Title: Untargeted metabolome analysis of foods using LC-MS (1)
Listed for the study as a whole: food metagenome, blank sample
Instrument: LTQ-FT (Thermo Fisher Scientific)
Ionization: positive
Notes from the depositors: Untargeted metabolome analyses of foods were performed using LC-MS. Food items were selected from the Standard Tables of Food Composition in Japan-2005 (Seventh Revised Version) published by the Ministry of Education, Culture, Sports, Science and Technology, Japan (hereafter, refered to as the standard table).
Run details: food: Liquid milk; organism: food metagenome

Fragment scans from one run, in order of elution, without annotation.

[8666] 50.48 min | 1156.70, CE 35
{"Mz": [574.179, 734.638, 866.970, 946.338, 953.677, 1028.678, 1088.820, 1103.281, 1109.561, 1132.913], "int": [40.0, 49.9, 56.4, 82.9, 100.0, 33.4, 72.8, 74.9, 95.3, 97.8]}

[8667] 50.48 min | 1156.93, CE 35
{"Mz": [518.006, 522.386, 601.785, 968.958, 1127.518, 1128.965, 1129.928, 1131.486, 1134.588, 1140.766], "int": [34.7, 52.0, 100.0, 33.2, 48.7, 95.0, 69.1, 50.6, 71.7, 81.1]}

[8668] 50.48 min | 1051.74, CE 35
{"Mz": [386.238, 481.459, 711.549, 807.603, 973.302, 989.975, 1029.032, 1032.542, 1037.306, 1038.094], "int": [22.5, 9.5, 25.8, 17.5, 48.6, 26.9, 28.1, 11.3, 10.7, 100.0]}

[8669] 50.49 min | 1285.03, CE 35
{"Mz": [807.240, 862.641, 977.340, 983.801, 1164.588, 1180.380, 1204.622, 1255.526, 1256.693, 1261.037], "int": [36.8, 65.9, 57.7, 58.6, 55.2, 35.8, 54.3, 100.0, 92.7, 90.3]}

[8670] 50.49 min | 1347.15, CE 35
{"Mz": [1322.613], "int": [100.0]}

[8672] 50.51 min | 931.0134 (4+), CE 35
{"Mz": [857.578, 901.906, 994.146, 1094.475, 1164.487, 1931.735, 1981.948, 1986.210, 1991.294, 1995.328], "int": [13.5, 100.0, 13.6, 30.0, 49.7, 32.8, 19.3, 21.0, 16.1, 14.4]}

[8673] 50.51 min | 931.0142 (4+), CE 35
{"Mz": [902.019, 1094.560, 1131.057, 1164.817, 1885.892, 1888.509, 1932.273, 1965.997, 1967.058, 1998.559], "int": [100.0, 31.8, 13.6, 57.7, 17.4, 51.8, 14.9, 14.2, 15.0, 15.0]}

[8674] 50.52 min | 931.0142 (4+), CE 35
{"Mz": [901.686, 1760.245, 1847.131, 1925.114, 1942.252, 1945.131, 1986.770, 1990.135, 1992.425, 1999.257], "int": [49.5, 34.6, 41.7, 82.1, 63.4, 31.8, 35.2, 100.0, 26.3, 28.1]}

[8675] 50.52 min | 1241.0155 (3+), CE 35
{"Mz": [1131.297, 1151.715, 1164.460, 1202.227, 1285.838, 1314.450, 1412.796, 1490.700, 1641.256, 1948.630], "int": [100.0, 40.2, 65.7, 61.4, 81.3, 55.7, 36.2, 58.3, 99.7, 34.2]}

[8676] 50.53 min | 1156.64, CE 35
{"Mz": [776.602, 831.616, 982.220, 1013.396, 1066.673, 1077.259, 1105.227, 1111.108, 1113.817, 1129.129], "int": [41.1, 59.0, 32.7, 31.9, 36.1, 25.9, 17.8, 37.5, 100.0, 45.4]}

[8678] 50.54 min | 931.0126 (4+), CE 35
{"Mz": [901.970, 1094.434, 1164.512, 1825.772, 1945.128, 1961.104, 1981.364, 1985.939, 1986.765, 1989.824], "int": [100.0, 44.4, 52.5, 32.0, 28.9, 26.2, 37.3, 25.7, 82.4, 46.0]}

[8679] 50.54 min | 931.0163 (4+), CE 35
{"Mz": [901.769, 1164.342, 1898.272, 1925.001, 1942.125, 1943.567, 1972.602, 1991.811, 1995.165, 1999.781], "int": [100.0, 27.2, 82.9, 24.5, 39.4, 18.5, 24.9, 35.5, 34.4, 23.6]}

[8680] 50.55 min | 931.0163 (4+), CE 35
{"Mz": [901.916, 1094.495, 1164.564, 1772.186, 1941.632, 1960.756, 1975.279, 1982.753, 1993.651, 1995.693], "int": [100.0, 29.5, 59.6, 15.3, 16.0, 66.1, 19.0, 70.4, 16.9, 20.0]}

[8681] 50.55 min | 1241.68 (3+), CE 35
{"Mz": [1131.245, 1202.363, 1314.450, 1412.526, 1641.174, 1926.545, 1951.318, 1963.140, 1973.832, 1974.723], "int": [85.4, 43.7, 39.8, 36.1, 53.4, 54.8, 44.6, 100.0, 38.3, 85.6]}

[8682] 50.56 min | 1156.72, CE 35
{"Mz": [526.675, 572.939, 597.596, 608.592, 794.677, 817.996, 822.170, 906.721, 1085.209, 1135.701], "int": [18.1, 75.3, 31.2, 12.7, 6.7, 47.5, 13.9, 20.7, 45.8, 100.0]}

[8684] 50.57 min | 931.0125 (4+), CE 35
{"Mz": [901.872, 994.015, 1094.409, 1131.272, 1164.490, 1977.841, 1978.960, 1989.621, 1993.191, 1999.358], "int": [100.0, 11.1, 18.7, 15.2, 43.3, 13.0, 10.1, 12.8, 35.2, 91.7]}

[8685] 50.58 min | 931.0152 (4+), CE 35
{"Mz": [876.629, 901.915, 993.964, 1094.502, 1164.543, 1229.353, 1954.807, 1959.951, 1986.902, 1999.113], "int": [20.9, 100.0, 13.1, 22.9, 48.2, 11.4, 10.6, 31.9, 54.8, 13.0]}

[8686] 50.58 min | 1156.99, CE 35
{"Mz": [567.285, 574.375, 745.307, 833.169, 898.897, 977.603, 998.550, 1004.125, 1105.045, 1113.841], "int": [47.2, 31.3, 26.3, 24.8, 38.2, 29.3, 36.8, 46.3, 38.0, 100.0]}

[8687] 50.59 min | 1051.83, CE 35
{"Mz": [709.671, 784.803, 788.979, 839.987, 877.291, 993.864, 1013.081, 1014.541, 1015.453, 1023.222], "int": [19.0, 15.8, 24.9, 50.1, 4.6, 37.2, 5.5, 21.3, 15.7, 100.0]}

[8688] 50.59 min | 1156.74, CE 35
{"Mz": [731.325, 732.731, 838.551, 901.790, 915.139, 1014.869, 1075.956, 1104.302, 1134.198, 1134.804], "int": [80.5, 46.7, 47.6, 46.8, 38.9, 59.5, 36.7, 53.2, 100.0, 36.3]}

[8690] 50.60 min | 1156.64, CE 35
{"Mz": [526.453, 668.032, 893.624, 905.419, 910.588, 1037.729, 1106.432, 1114.886, 1126.283, 1138.975], "int": [17.2, 14.5, 18.8, 33.5, 21.0, 43.0, 71.6, 16.1, 100.0, 13.5]}

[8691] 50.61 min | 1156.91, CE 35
{"Mz": [343.274, 677.226, 788.627, 1009.942, 1108.865, 1117.955, 1124.052, 1138.954, 1139.598, 1143.795], "int": [25.3, 48.6, 63.1, 16.7, 32.8, 27.0, 100.0, 11.5, 31.5, 90.5]}

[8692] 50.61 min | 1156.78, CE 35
{"Mz": [674.457, 902.807, 1044.995, 1132.808], "int": [21.9, 29.9, 92.0, 100.0]}

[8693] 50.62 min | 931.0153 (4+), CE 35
{"Mz": [901.876, 1164.412, 1897.645, 1919.327, 1920.267, 1951.337, 1964.097, 1980.733, 1993.161, 1996.634], "int": [69.8, 23.4, 32.6, 27.3, 33.2, 100.0, 32.7, 77.6, 70.8, 50.4]}

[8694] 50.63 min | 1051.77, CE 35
{"Mz": [400.304, 416.040, 812.579, 816.549, 827.733, 921.308, 1033.044, 1034.661], "int": [6.9, 16.0, 9.6, 13.7, 16.1, 25.5, 12.6, 100.0]}

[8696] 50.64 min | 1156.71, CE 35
{"Mz": [450.897, 498.833, 523.747, 744.595, 748.505, 973.678, 1037.895, 1120.873, 1138.724, 1142.483], "int": [22.2, 33.9, 30.1, 81.2, 50.0, 61.5, 16.7, 17.9, 27.1, 100.0]}

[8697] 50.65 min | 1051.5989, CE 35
{"Mz": [362.234, 470.306, 542.215, 960.203, 963.597, 983.423, 984.818, 1003.950, 1035.426, 1037.781], "int": [10.7, 17.6, 8.8, 31.6, 9.5, 6.7, 24.0, 18.5, 100.0, 58.3]}

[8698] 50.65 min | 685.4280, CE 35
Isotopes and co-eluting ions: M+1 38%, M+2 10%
{"Mz": [210.993, 245.127, 324.161, 427.250, 441.387, 455.309, 540.353, 568.427, 667.487], "int": [4.4, 4.8, 15.1, 4.7, 46.4, 35.5, 15.2, 100.0, 13.8]}

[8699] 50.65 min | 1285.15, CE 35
{"Mz": [1094.756, 1203.166, 1207.020, 1207.753, 1212.163, 1256.263, 1257.904, 1260.427, 1261.130, 1261.958], "int": [28.3, 25.4, 24.2, 36.0, 45.3, 92.3, 43.8, 100.0, 39.4, 79.9]}

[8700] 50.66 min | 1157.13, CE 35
{"Mz": [415.159, 711.573, 879.355, 1094.957, 1118.520, 1119.323, 1130.757, 1133.996, 1135.174, 1136.171], "int": [14.9, 14.9, 19.1, 18.2, 73.5, 49.1, 52.1, 15.7, 22.8, 100.0]}
